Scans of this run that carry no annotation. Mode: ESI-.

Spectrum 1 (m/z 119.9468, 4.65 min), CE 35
51.189		70
51.821		88
54.522		73
57.432		77
61.247		79
61.988		999
71.975		72

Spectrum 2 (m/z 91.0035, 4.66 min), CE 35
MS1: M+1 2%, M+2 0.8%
52.189		999
53.076		855
53.573		781
58.210		864
63.513		901
64.566		877
69.565		857
76.538		967
85.492		905
86.603		882
88.551		933

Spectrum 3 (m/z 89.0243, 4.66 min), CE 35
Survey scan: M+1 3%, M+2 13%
50.063		162
54.894		153
55.038		161
78.081		167
89.024		999

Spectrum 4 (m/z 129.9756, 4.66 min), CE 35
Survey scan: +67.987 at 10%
61.988		999

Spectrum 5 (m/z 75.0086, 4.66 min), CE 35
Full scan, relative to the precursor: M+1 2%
52.456		235
58.047		204
75.008		999

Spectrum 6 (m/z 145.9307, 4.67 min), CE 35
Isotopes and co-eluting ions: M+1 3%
50.431		293
61.988		999
106.764		292
108.142		321

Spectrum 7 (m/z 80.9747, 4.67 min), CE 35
54.264		878
54.453		802
56.322		999
60.848		726

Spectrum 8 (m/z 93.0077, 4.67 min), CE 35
54.687		810
70.798		805
72.391		999
73.868		876
84.785		851
87.478		873

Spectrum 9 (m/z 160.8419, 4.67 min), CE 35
59.441		355
60.571		346
73.512		348
78.493		360
96.153		355
104.986		486
127.335		330
135.882		332
160.842		999

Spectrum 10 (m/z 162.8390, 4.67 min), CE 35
52.313		275
52.684		246
55.680		257
59.454		251
61.988		289
68.444		243
104.670		273
130.428		240
145.693		268
155.986		236
162.839		999

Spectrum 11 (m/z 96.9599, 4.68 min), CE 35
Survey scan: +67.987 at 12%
52.711		61
56.146		60
60.782		70
70.510		55
78.959		552
79.957		380
84.533		67
92.613		66
96.960		999

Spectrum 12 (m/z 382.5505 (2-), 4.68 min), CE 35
51.182		192
77.734		193
77.883		221
77.897		200
78.959		999
79.803		187
81.489		195
101.369		187
106.424		185
134.047		586
160.839		216
162.416		183
167.774		167
178.977		299
206.675		204
452.728		231
458.933		217
595.459		191
606.490		203
617.228		226
686.142		291

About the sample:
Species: Vibrio cholerae
Acquired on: Thermo Fusion Orbitrap
Strain: N16961 background
Method: rp neg
Material: bacterial cells
Sample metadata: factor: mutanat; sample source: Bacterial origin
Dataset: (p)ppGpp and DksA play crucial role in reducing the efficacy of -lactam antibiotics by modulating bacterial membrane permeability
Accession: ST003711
